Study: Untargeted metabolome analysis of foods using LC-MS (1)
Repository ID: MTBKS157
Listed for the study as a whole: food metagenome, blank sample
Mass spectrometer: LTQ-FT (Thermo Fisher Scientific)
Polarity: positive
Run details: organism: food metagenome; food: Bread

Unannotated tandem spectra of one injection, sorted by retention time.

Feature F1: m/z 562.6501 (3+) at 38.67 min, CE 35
peaks = {428.341: 874, 463.261: 290, 516.344: 238, 527.476: 300, 580.363: 369, 621.023: 437, 629.867: 999, 630.555: 432, 655.523: 418, 726.513: 201}

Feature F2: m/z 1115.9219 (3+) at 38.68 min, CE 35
peaks = {840.454: 547, 963.158: 341, 1017.621: 456, 1253.889: 999, 1408.184: 436, 1408.978: 357, 1889.364: 369, 1954.790: 527, 1961.335: 382, 1989.494: 347}

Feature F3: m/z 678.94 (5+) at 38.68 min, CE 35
peaks = {793.715: 216, 811.008: 286, 815.437: 132, 891.288: 134, 959.169: 133, 1944.707: 102, 1953.383: 999, 1982.671: 289, 1988.922: 178, 1997.247: 94}

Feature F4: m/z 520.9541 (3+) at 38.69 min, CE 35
peaks = {391.272: 42, 464.400: 999, 465.297: 29, 597.414: 144, 598.113: 39, 613.320: 52, 634.484: 80, 656.911: 33, 696.079: 605, 804.749: 63}

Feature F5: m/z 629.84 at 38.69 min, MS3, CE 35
peaks = {516.061: 174, 529.735: 322, 543.005: 138, 571.360: 505, 573.148: 237, 580.711: 305, 599.440: 302, 612.165: 359, 616.288: 131, 621.003: 999}

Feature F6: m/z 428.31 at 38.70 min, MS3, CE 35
peaks = {159.936: 108, 194.289: 179, 254.172: 999, 312.436: 110, 314.372: 336, 325.350: 494, 348.221: 114, 368.326: 145, 394.137: 103, 411.281: 334}

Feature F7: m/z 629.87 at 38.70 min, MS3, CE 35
peaks = {500.717: 118, 507.005: 102, 564.563: 178, 565.532: 168, 573.329: 286, 580.010: 279, 607.807: 94, 611.957: 188, 616.006: 452, 620.867: 999}

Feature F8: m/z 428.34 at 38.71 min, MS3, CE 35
peaks = {237.331: 111, 254.256: 999, 312.190: 79, 314.256: 229, 325.284: 106, 331.411: 136, 335.891: 148, 353.259: 192, 410.304: 86, 411.385: 892}

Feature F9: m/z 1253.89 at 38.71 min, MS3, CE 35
peaks = {556.188: 355, 613.133: 238, 929.284: 352, 936.341: 370, 1084.395: 497, 1098.122: 273, 1132.905: 169, 1204.666: 728, 1236.496: 999, 1240.344: 357}

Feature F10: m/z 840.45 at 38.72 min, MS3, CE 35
peaks = {415.164: 381, 455.414: 378, 513.117: 999, 549.346: 482, 566.540: 529, 676.455: 426, 677.261: 437, 694.476: 605, 822.329: 996, 823.507: 523}

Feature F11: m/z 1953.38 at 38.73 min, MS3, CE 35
peaks = {1808.792: 225, 1845.672: 217, 1872.251: 402, 1876.570: 632, 1892.998: 494, 1928.131: 535, 1929.708: 571, 1941.347: 205, 1949.993: 999, 1950.922: 507}

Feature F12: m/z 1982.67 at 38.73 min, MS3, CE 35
peaks = {1752.556: 172, 1835.852: 341, 1872.216: 179, 1901.759: 261, 1938.562: 835, 1952.159: 686, 1953.995: 340, 1965.843: 999, 1972.988: 216, 1974.587: 306}

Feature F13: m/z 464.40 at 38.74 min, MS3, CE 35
peaks = {217.101: 744, 227.191: 92, 245.082: 999, 337.846: 55, 360.365: 44, 382.966: 235, 402.725: 153, 426.537: 74, 452.746: 223, 455.508: 50}

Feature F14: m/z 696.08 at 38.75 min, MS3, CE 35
peaks = {507.811: 122, 547.501: 110, 565.536: 293, 573.859: 872, 574.578: 617, 580.332: 232, 629.940: 999, 630.568: 142, 679.285: 72, 687.494: 630}

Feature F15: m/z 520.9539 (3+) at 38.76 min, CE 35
peaks = {391.362: 52, 408.303: 30, 455.164: 35, 464.422: 999, 465.310: 32, 569.457: 67, 597.502: 309, 613.274: 32, 634.406: 95, 695.966: 554}

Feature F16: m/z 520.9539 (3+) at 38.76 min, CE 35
peaks = {391.451: 55, 455.465: 20, 464.501: 999, 465.331: 52, 569.321: 19, 597.414: 199, 613.425: 40, 634.445: 67, 696.148: 546, 781.441: 20}

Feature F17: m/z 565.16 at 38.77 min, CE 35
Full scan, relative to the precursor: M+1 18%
peaks = {427.207: 45, 445.189: 77, 457.216: 127, 469.264: 201, 481.155: 60, 499.176: 337, 507.927: 182, 511.178: 88, 529.155: 235, 547.149: 999}

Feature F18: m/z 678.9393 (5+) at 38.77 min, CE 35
peaks = {643.726: 556, 747.876: 576, 770.449: 684, 789.327: 541, 793.867: 738, 811.195: 908, 815.615: 820, 890.970: 584, 891.766: 999, 959.222: 459}

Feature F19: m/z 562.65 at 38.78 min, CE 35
peaks = {428.363: 999, 445.126: 216, 463.251: 379, 507.306: 199, 516.507: 420, 524.013: 181, 527.528: 341, 537.933: 309, 544.826: 193, 545.550: 175}

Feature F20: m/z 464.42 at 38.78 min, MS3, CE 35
peaks = {217.165: 767, 245.105: 999, 337.798: 99, 383.238: 117, 383.983: 48, 402.756: 62, 403.971: 133, 411.264: 123, 449.308: 329, 452.248: 139}

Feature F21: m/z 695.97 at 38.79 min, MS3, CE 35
peaks = {245.083: 77, 508.097: 151, 565.408: 60, 574.005: 999, 580.707: 155, 620.896: 117, 630.108: 517, 674.503: 87, 678.839: 78, 687.387: 437}

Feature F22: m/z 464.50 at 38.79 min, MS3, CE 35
peaks = {217.123: 756, 218.152: 128, 227.222: 112, 245.107: 999, 337.881: 118, 383.016: 204, 411.214: 94, 426.322: 210, 452.419: 297, 453.022: 192}

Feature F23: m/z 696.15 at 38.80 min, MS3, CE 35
peaks = {508.263: 136, 565.657: 375, 573.858: 770, 574.496: 692, 580.707: 163, 616.252: 157, 630.122: 999, 674.610: 130, 687.342: 519, 688.010: 204}

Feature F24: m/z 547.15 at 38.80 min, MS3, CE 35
peaks = {427.243: 178, 433.355: 42, 451.238: 374, 457.239: 391, 469.234: 999, 481.201: 185, 493.333: 113, 499.225: 901, 511.126: 266, 529.122: 766}

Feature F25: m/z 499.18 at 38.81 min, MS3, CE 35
peaks = {269.101: 13, 325.321: 13, 370.313: 11, 379.207: 19, 397.162: 455, 409.133: 92, 415.060: 999, 424.505: 28, 463.190: 14, 481.244: 420}

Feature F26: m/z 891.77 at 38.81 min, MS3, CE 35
peaks = {829.101: 126, 832.733: 285, 833.548: 88, 841.672: 325, 842.626: 113, 868.562: 78, 876.212: 287, 877.100: 966, 877.887: 999, 882.160: 111}

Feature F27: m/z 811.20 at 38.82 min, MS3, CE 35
peaks = {572.550: 343, 694.134: 386, 703.917: 172, 720.129: 341, 740.279: 340, 779.610: 280, 782.891: 345, 795.327: 307, 800.376: 999, 803.724: 413}

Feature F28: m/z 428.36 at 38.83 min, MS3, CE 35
peaks = {195.169: 92, 220.175: 85, 237.244: 323, 238.572: 147, 254.096: 999, 314.276: 633, 325.260: 215, 336.594: 83, 394.428: 122, 411.338: 901}

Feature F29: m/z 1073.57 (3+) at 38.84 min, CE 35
peaks = {712.495: 218, 1017.700: 207, 1253.602: 531, 1408.229: 317, 1472.411: 205, 1938.484: 436, 1945.019: 999, 1955.302: 669, 1959.247: 348, 1997.953: 438}

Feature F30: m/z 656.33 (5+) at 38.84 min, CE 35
peaks = {626.044: 420, 631.705: 999, 647.457: 269, 789.271: 714, 793.872: 633, 915.235: 673, 921.159: 845, 1890.978: 501, 1946.288: 649, 1952.057: 749}

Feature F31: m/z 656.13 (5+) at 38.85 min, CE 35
peaks = {626.040: 657, 631.535: 999, 645.490: 183, 647.009: 196, 789.225: 881, 793.758: 761, 915.118: 432, 921.224: 888, 1957.500: 222, 1972.346: 301}

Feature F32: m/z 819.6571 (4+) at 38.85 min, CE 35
peaks = {787.013: 515, 789.345: 327, 793.824: 738, 808.894: 363, 983.185: 269, 992.809: 397, 1938.775: 747, 1967.430: 279, 1987.912: 354, 1990.454: 999}

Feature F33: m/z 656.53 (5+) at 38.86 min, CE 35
peaks = {626.156: 579, 631.765: 999, 635.272: 172, 647.198: 162, 691.212: 133, 789.350: 748, 793.829: 709, 914.898: 206, 915.594: 339, 921.214: 717}

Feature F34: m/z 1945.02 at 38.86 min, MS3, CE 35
peaks = {1850.931: 187, 1882.150: 87, 1883.004: 167, 1887.069: 528, 1897.627: 135, 1911.306: 999, 1927.096: 90, 1932.128: 353, 1936.863: 87, 1943.199: 161}

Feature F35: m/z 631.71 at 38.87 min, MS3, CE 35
peaks = {244.757: 886, 516.256: 351, 582.364: 433, 585.729: 468, 586.797: 434, 592.463: 731, 612.147: 999, 617.437: 435, 620.397: 826, 622.520: 917}

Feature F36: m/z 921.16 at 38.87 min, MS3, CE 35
peaks = {802.695: 241, 833.170: 103, 860.060: 374, 877.283: 191, 879.841: 237, 882.643: 174, 886.095: 999, 886.876: 105, 891.918: 505, 909.400: 221}

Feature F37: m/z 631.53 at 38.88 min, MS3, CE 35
peaks = {244.837: 181, 258.769: 211, 588.945: 217, 598.720: 204, 599.383: 129, 606.523: 374, 611.803: 999, 614.093: 214, 620.425: 203, 622.709: 137}

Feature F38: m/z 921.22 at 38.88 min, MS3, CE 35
peaks = {759.442: 213, 818.938: 201, 849.146: 296, 871.471: 353, 876.607: 285, 879.774: 332, 886.025: 999, 886.639: 308, 891.971: 410, 909.185: 299}

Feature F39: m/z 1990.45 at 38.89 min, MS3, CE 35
peaks = {1880.179: 387, 1897.309: 999, 1897.911: 133, 1914.686: 491, 1923.793: 327, 1938.466: 129, 1958.023: 148, 1964.525: 320, 1968.583: 364, 1979.317: 372}

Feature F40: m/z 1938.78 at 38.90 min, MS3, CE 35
peaks = {1867.055: 999, 1886.687: 226, 1887.691: 452, 1904.499: 289, 1905.238: 492, 1906.791: 474, 1908.544: 117, 1911.536: 106, 1915.195: 287, 1933.084: 172}

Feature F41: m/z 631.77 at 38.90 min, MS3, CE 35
peaks = {244.763: 199, 592.756: 601, 597.260: 446, 606.473: 412, 608.116: 525, 612.083: 828, 617.440: 386, 618.852: 181, 620.506: 999, 622.746: 604}

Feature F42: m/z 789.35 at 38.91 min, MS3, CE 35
peaks = {645.969: 290, 727.570: 509, 757.042: 284, 757.796: 484, 760.621: 332, 764.565: 999, 771.343: 653, 777.774: 783, 778.644: 564, 782.317: 298}

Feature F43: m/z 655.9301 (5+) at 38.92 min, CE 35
peaks = {626.118: 617, 631.632: 999, 635.281: 202, 647.080: 137, 691.183: 126, 789.324: 778, 791.178: 143, 793.835: 924, 915.233: 605, 921.278: 793}

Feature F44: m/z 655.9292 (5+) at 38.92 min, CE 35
peaks = {626.048: 637, 631.583: 999, 647.126: 180, 691.190: 165, 789.271: 757, 793.755: 864, 915.362: 555, 921.078: 646, 1975.744: 334, 1989.780: 443}

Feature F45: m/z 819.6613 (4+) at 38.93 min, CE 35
peaks = {787.058: 577, 789.393: 245, 793.934: 999, 809.082: 493, 983.190: 238, 992.510: 492, 993.441: 268, 1061.405: 215, 1909.217: 202, 1997.661: 187}

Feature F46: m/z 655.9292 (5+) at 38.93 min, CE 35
peaks = {626.225: 480, 631.708: 999, 635.465: 213, 647.201: 136, 789.353: 709, 791.498: 140, 793.916: 843, 915.247: 463, 921.353: 734, 1989.581: 243}

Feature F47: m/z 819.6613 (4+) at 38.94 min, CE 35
peaks = {769.361: 428, 786.974: 489, 793.509: 519, 794.199: 749, 809.099: 914, 992.683: 999, 993.544: 432, 1060.743: 573, 1949.726: 608, 1973.164: 728}

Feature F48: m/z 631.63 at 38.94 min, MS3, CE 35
peaks = {244.467: 325, 369.431: 176, 586.816: 254, 592.668: 274, 593.642: 387, 606.599: 671, 611.576: 282, 619.014: 226, 620.530: 999, 622.420: 524}

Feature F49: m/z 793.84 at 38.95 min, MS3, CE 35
peaks = {620.362: 277, 708.921: 362, 736.193: 267, 744.501: 589, 758.367: 298, 765.306: 535, 769.496: 820, 780.543: 999, 782.338: 768, 786.862: 282}

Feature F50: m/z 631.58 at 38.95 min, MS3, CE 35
peaks = {244.731: 173, 341.184: 106, 592.325: 468, 593.213: 117, 598.090: 193, 602.251: 215, 611.374: 214, 614.035: 274, 620.421: 999, 622.314: 247}

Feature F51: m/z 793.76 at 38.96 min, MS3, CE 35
peaks = {720.172: 254, 737.273: 243, 738.043: 156, 744.141: 142, 744.744: 167, 769.413: 477, 775.790: 178, 777.673: 163, 782.637: 999, 786.581: 197}

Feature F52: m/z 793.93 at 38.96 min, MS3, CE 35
peaks = {658.907: 282, 720.241: 545, 733.252: 326, 741.338: 215, 742.596: 315, 764.766: 478, 769.131: 926, 777.626: 519, 778.856: 999, 782.913: 941}

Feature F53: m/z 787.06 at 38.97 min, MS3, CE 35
peaks = {337.416: 195, 728.752: 251, 745.310: 375, 746.658: 147, 753.787: 245, 758.143: 929, 762.366: 579, 771.760: 183, 772.481: 197, 775.843: 999}

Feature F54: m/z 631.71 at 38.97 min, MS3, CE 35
peaks = {244.788: 999, 592.112: 441, 592.725: 777, 596.685: 254, 598.768: 651, 602.979: 401, 612.252: 645, 613.895: 817, 620.421: 936, 622.823: 558}

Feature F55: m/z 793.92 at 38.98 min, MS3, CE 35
peaks = {733.822: 387, 737.640: 470, 745.071: 656, 747.161: 549, 764.305: 654, 769.592: 711, 771.101: 999, 778.871: 475, 782.398: 362, 786.912: 453}

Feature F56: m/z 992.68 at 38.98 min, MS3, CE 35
peaks = {872.276: 35, 926.782: 65, 959.684: 313, 965.806: 47, 966.969: 34, 977.463: 124, 978.130: 69, 980.651: 35, 983.179: 999, 984.236: 120}

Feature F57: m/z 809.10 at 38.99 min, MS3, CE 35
peaks = {733.117: 439, 735.338: 476, 757.668: 406, 760.260: 400, 776.547: 652, 782.297: 838, 783.138: 715, 793.400: 713, 794.226: 565, 797.744: 999}

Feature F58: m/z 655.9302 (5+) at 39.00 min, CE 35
peaks = {626.206: 361, 631.670: 999, 635.461: 126, 647.215: 164, 691.261: 132, 789.353: 588, 793.834: 697, 915.322: 434, 921.276: 705, 1966.099: 137}

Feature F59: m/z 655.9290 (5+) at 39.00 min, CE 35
peaks = {626.008: 613, 631.626: 999, 635.076: 218, 740.219: 248, 744.731: 175, 789.275: 824, 793.786: 919, 915.229: 531, 921.061: 736, 1958.226: 240}

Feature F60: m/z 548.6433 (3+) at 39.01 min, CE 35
peaks = {247.062: 46, 428.383: 196, 527.409: 69, 537.230: 45, 606.362: 53, 609.122: 183, 641.887: 54, 655.450: 74, 699.629: 999, 718.273: 72}

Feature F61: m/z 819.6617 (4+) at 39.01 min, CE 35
peaks = {769.255: 361, 782.993: 271, 787.006: 999, 789.346: 293, 793.945: 890, 804.540: 352, 808.915: 804, 992.591: 706, 993.241: 300, 1060.580: 317}

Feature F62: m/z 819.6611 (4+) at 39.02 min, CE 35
peaks = {786.978: 849, 789.569: 289, 793.906: 999, 804.503: 381, 808.780: 450, 983.226: 471, 992.630: 874, 1011.318: 290, 1060.427: 346, 1987.593: 783}

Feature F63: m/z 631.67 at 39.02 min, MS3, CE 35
peaks = {244.892: 230, 369.344: 111, 592.574: 804, 594.246: 304, 606.531: 184, 611.784: 595, 619.126: 377, 620.558: 999, 622.775: 586, 624.240: 158}

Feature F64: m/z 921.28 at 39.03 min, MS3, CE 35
peaks = {836.467: 178, 837.395: 144, 841.555: 81, 861.961: 82, 876.783: 422, 886.213: 999, 886.983: 276, 892.146: 143, 906.017: 398, 908.859: 109}

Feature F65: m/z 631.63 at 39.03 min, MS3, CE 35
peaks = {244.766: 117, 369.329: 68, 592.209: 360, 600.955: 165, 601.971: 79, 606.325: 115, 609.291: 144, 611.827: 149, 620.421: 999, 622.578: 481}

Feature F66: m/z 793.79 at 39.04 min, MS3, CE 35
peaks = {719.993: 289, 753.685: 329, 756.779: 331, 758.284: 336, 761.562: 701, 769.621: 640, 775.837: 406, 779.680: 417, 782.616: 999, 786.889: 330}

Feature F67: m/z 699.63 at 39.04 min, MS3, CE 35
peaks = {428.396: 999, 484.706: 355, 527.497: 464, 641.897: 845, 642.513: 369, 655.587: 487, 662.103: 339, 672.537: 473, 681.775: 327, 690.612: 679}

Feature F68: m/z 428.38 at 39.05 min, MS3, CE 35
peaks = {194.117: 138, 195.092: 166, 226.208: 175, 237.160: 304, 254.227: 999, 299.384: 137, 314.319: 127, 336.051: 185, 353.356: 555, 411.390: 202}

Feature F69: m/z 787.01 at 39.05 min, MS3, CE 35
peaks = {593.015: 153, 729.523: 173, 738.930: 177, 740.471: 573, 751.510: 482, 758.407: 999, 759.188: 259, 762.991: 412, 771.440: 951, 775.762: 374}

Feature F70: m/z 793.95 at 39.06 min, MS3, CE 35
peaks = {683.639: 280, 756.898: 252, 757.946: 255, 762.788: 999, 769.188: 929, 775.749: 595, 779.734: 841, 782.535: 353, 783.271: 742, 784.592: 907}

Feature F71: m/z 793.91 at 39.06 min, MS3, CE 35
peaks = {673.383: 453, 705.178: 438, 723.717: 290, 744.836: 490, 752.442: 616, 756.454: 916, 762.485: 471, 765.382: 722, 779.668: 999, 783.229: 876}

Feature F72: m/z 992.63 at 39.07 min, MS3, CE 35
peaks = {894.601: 103, 931.302: 83, 936.480: 109, 938.430: 103, 959.698: 999, 977.175: 270, 978.225: 367, 980.833: 114, 983.118: 834, 984.005: 341}

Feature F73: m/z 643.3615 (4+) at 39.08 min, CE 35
peaks = {213.099: 22, 562.346: 60, 590.676: 410, 630.898: 26, 749.506: 933, 781.233: 28, 786.642: 49, 787.267: 999, 820.106: 28, 1983.599: 22}

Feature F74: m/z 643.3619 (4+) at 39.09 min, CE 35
peaks = {562.476: 79, 590.746: 384, 749.514: 999, 787.026: 626, 787.676: 348, 820.122: 39, 1926.109: 61, 1955.966: 29, 1987.548: 35, 1989.436: 41}

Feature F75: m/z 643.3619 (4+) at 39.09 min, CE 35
peaks = {212.979: 27, 562.439: 41, 590.611: 370, 749.413: 984, 787.105: 999, 820.175: 63, 1892.839: 25, 1984.203: 214, 1994.164: 26, 1995.364: 38}

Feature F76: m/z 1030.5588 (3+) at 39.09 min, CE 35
peaks = {551.526: 109, 584.462: 146, 963.051: 135, 1017.613: 234, 1165.440: 109, 1253.750: 999, 1270.158: 225, 1358.788: 120, 1408.300: 607, 1472.387: 177}

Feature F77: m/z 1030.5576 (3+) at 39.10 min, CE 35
peaks = {551.428: 101, 584.393: 186, 963.262: 155, 1017.598: 245, 1253.921: 999, 1270.789: 162, 1408.538: 931, 1472.281: 164, 1472.888: 131, 1993.483: 217}

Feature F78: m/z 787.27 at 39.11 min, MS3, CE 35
peaks = {696.308: 381, 717.177: 313, 722.846: 226, 723.456: 316, 745.881: 437, 749.454: 899, 751.872: 369, 758.054: 279, 760.683: 379, 775.127: 999}

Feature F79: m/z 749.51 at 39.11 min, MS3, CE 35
peaks = {630.926: 358, 679.206: 376, 685.300: 877, 703.394: 375, 704.053: 323, 708.597: 309, 714.433: 520, 731.361: 306, 737.265: 999, 737.964: 316}

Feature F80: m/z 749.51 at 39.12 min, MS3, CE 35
peaks = {564.058: 269, 596.459: 313, 651.697: 291, 685.224: 315, 685.961: 263, 703.236: 526, 708.519: 367, 714.366: 372, 730.427: 274, 737.315: 999}

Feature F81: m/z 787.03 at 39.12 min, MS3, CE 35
peaks = {670.364: 194, 716.731: 486, 717.379: 611, 722.880: 221, 749.481: 737, 751.115: 266, 751.999: 531, 760.502: 252, 775.110: 999, 775.765: 438}

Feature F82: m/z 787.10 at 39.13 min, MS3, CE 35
peaks = {509.058: 124, 689.446: 489, 709.620: 176, 717.096: 789, 723.180: 317, 746.070: 219, 749.294: 727, 751.911: 238, 766.449: 126, 775.175: 999}

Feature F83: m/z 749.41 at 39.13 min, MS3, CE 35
peaks = {563.860: 360, 670.252: 329, 679.227: 512, 685.529: 478, 702.423: 327, 703.420: 424, 714.350: 660, 717.054: 415, 737.361: 999, 738.033: 345}

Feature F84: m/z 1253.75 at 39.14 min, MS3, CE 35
peaks = {1002.646: 263, 1106.220: 263, 1132.398: 445, 1147.104: 597, 1155.668: 624, 1204.062: 699, 1230.775: 312, 1231.792: 336, 1236.436: 999, 1239.691: 919}

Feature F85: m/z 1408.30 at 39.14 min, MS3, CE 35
peaks = {569.234: 407, 860.541: 510, 1150.530: 429, 1238.697: 471, 1245.637: 409, 1335.558: 556, 1341.876: 411, 1381.409: 875, 1385.811: 429, 1394.321: 999}

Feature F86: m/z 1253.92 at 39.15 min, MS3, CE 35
peaks = {467.235: 401, 1075.601: 277, 1101.630: 303, 1105.924: 294, 1132.610: 321, 1155.770: 775, 1204.186: 999, 1232.062: 307, 1236.168: 504, 1240.078: 509}

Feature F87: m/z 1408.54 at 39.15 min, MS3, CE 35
peaks = {735.840: 275, 1195.082: 422, 1238.544: 663, 1310.443: 360, 1327.133: 324, 1358.882: 347, 1377.674: 487, 1382.261: 433, 1386.550: 999, 1390.904: 559}

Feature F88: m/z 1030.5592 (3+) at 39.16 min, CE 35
peaks = {584.489: 212, 963.189: 157, 1017.642: 297, 1253.720: 999, 1270.092: 163, 1358.791: 116, 1408.347: 899, 1472.368: 282, 1960.027: 194, 1962.408: 219}

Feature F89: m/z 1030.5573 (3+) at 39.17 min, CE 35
peaks = {584.340: 176, 963.194: 145, 1017.622: 235, 1253.911: 999, 1270.400: 182, 1408.230: 389, 1408.841: 380, 1472.148: 92, 1472.750: 113, 1961.723: 113}

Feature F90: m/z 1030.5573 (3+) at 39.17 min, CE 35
peaks = {1017.669: 224, 1253.631: 548, 1270.061: 168, 1408.235: 492, 1854.173: 390, 1942.541: 234, 1946.648: 330, 1960.828: 999, 1984.669: 199, 1999.422: 296}

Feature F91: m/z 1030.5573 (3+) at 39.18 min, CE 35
peaks = {584.344: 217, 963.302: 166, 1017.693: 309, 1253.785: 347, 1254.394: 999, 1270.609: 193, 1359.385: 214, 1408.912: 883, 1472.839: 305, 1965.843: 491}

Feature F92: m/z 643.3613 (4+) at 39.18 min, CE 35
peaks = {562.341: 58, 590.699: 408, 749.523: 982, 781.159: 34, 787.184: 999, 820.145: 57, 1910.523: 94, 1951.412: 44, 1977.464: 39, 1994.646: 63}

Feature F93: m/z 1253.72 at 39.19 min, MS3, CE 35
peaks = {936.628: 230, 1020.479: 335, 1084.194: 355, 1132.780: 372, 1155.765: 307, 1204.049: 262, 1230.817: 235, 1231.746: 254, 1236.479: 999, 1239.688: 307}

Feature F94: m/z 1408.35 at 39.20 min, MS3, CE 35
peaks = {860.486: 677, 1238.810: 853, 1253.835: 599, 1260.795: 400, 1303.202: 359, 1326.703: 999, 1357.045: 467, 1358.787: 518, 1384.930: 367, 1396.401: 357}

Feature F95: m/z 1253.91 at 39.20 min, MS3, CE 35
peaks = {936.686: 394, 1106.036: 484, 1116.571: 377, 1132.637: 579, 1133.371: 349, 1155.677: 857, 1196.931: 349, 1231.078: 445, 1236.177: 569, 1239.934: 999}

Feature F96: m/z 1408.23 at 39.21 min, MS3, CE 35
peaks = {860.795: 999, 1073.353: 380, 1169.255: 363, 1238.783: 773, 1244.953: 856, 1245.656: 509, 1296.752: 260, 1326.904: 341, 1350.493: 488, 1391.763: 596}

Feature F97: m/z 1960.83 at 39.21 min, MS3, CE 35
peaks = {1853.351: 46, 1889.141: 30, 1893.387: 32, 1908.066: 101, 1916.196: 49, 1935.550: 31, 1936.943: 134, 1945.188: 34, 1953.688: 999, 1956.780: 43}

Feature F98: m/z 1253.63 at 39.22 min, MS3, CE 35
peaks = {453.857: 89, 663.158: 270, 796.322: 187, 940.550: 159, 1025.815: 208, 1097.728: 368, 1132.172: 184, 1132.857: 160, 1149.735: 144, 1155.663: 999}

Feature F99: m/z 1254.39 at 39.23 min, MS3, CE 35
peaks = {837.340: 219, 918.503: 262, 1106.225: 441, 1125.264: 217, 1132.607: 517, 1147.568: 359, 1156.036: 425, 1236.434: 567, 1237.526: 280, 1240.093: 999}

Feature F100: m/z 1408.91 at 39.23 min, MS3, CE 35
peaks = {959.736: 210, 1175.380: 230, 1179.253: 286, 1239.396: 217, 1288.182: 393, 1310.145: 245, 1326.858: 451, 1359.090: 352, 1382.761: 230, 1391.429: 999}

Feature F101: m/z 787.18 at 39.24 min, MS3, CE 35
peaks = {697.979: 327, 717.218: 441, 729.773: 327, 749.708: 999, 752.610: 342, 758.692: 307, 760.267: 372, 769.450: 305, 774.924: 665, 776.002: 379}

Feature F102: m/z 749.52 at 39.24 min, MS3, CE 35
peaks = {596.373: 259, 619.574: 275, 670.307: 207, 714.126: 280, 714.727: 172, 716.816: 296, 730.257: 258, 731.370: 399, 732.097: 189, 737.361: 999}

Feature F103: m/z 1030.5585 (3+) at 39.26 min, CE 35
peaks = {584.483: 189, 963.203: 166, 1017.782: 324, 1165.613: 110, 1253.776: 999, 1270.182: 258, 1358.827: 154, 1408.322: 752, 1472.199: 183, 1947.063: 97}

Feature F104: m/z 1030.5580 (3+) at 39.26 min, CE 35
peaks = {584.390: 163, 963.079: 97, 1017.635: 267, 1018.747: 107, 1165.643: 85, 1253.878: 999, 1270.317: 196, 1359.023: 164, 1408.571: 817, 1472.527: 236}

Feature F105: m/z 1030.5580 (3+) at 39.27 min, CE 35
peaks = {1408.163: 124, 1825.281: 116, 1910.793: 185, 1915.407: 188, 1934.534: 489, 1959.481: 643, 1964.478: 710, 1985.507: 171, 1988.701: 342, 1998.293: 999}

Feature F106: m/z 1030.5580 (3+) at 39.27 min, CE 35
peaks = {584.354: 149, 963.421: 213, 1017.687: 311, 1254.096: 999, 1254.770: 329, 1270.367: 231, 1359.148: 166, 1408.658: 941, 1409.298: 434, 1472.953: 251}

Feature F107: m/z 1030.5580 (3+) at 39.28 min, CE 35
peaks = {584.303: 138, 1017.736: 188, 1018.742: 183, 1254.486: 999, 1255.257: 255, 1271.022: 193, 1409.351: 794, 1473.354: 338, 1963.214: 177, 1992.181: 269}

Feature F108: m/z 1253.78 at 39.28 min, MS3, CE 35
peaks = {837.728: 268, 1019.805: 276, 1104.806: 249, 1141.563: 682, 1146.859: 345, 1155.672: 832, 1189.719: 363, 1204.398: 410, 1236.394: 710, 1239.664: 999}

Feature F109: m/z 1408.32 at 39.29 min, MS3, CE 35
peaks = {710.462: 217, 780.367: 270, 1118.122: 364, 1132.284: 995, 1175.333: 316, 1287.788: 421, 1374.573: 274, 1377.192: 336, 1382.359: 409, 1391.049: 999}

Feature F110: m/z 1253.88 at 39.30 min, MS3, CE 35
peaks = {663.277: 380, 1084.367: 712, 1132.658: 395, 1141.283: 727, 1147.531: 754, 1155.658: 675, 1195.973: 536, 1227.653: 480, 1236.503: 671, 1239.710: 999}

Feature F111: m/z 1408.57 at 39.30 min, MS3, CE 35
peaks = {861.067: 471, 1230.433: 563, 1253.599: 795, 1262.432: 470, 1295.774: 515, 1350.211: 663, 1356.985: 629, 1374.714: 679, 1391.002: 999, 1394.453: 755}

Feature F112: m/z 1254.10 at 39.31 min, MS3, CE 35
peaks = {1012.370: 368, 1084.920: 392, 1141.551: 452, 1147.695: 931, 1156.006: 953, 1204.453: 817, 1231.413: 999, 1236.792: 419, 1237.734: 604, 1240.127: 682}

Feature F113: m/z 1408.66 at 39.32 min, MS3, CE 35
peaks = {467.196: 400, 891.930: 639, 1151.825: 544, 1245.830: 623, 1280.865: 571, 1344.931: 999, 1375.555: 489, 1386.031: 712, 1390.791: 480, 1391.662: 396}

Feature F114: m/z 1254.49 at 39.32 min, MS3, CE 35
peaks = {987.367: 540, 1018.073: 560, 1021.098: 489, 1043.370: 538, 1106.755: 663, 1141.595: 380, 1147.714: 787, 1165.664: 488, 1181.672: 551, 1236.951: 999}

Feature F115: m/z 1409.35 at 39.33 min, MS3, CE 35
peaks = {748.566: 312, 777.211: 279, 806.391: 273, 1139.991: 294, 1230.700: 284, 1253.948: 466, 1261.840: 238, 1296.499: 274, 1311.438: 707, 1391.665: 999}

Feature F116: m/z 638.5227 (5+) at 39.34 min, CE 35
peaks = {244.798: 181, 626.218: 385, 629.638: 345, 740.210: 282, 769.310: 280, 863.337: 155, 885.984: 794, 886.592: 299, 892.112: 999, 1983.174: 203}

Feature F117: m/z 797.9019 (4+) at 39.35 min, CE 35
peaks = {737.925: 386, 744.891: 288, 769.571: 456, 773.514: 371, 787.365: 903, 983.130: 456, 992.656: 999, 993.342: 310, 1031.533: 836, 1981.170: 700}

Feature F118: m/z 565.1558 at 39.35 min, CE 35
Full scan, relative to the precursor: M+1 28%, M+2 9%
peaks = {409.111: 32, 427.209: 197, 445.087: 36, 457.159: 18, 475.184: 45, 481.233: 68, 499.156: 232, 511.200: 279, 529.173: 653, 547.150: 999}
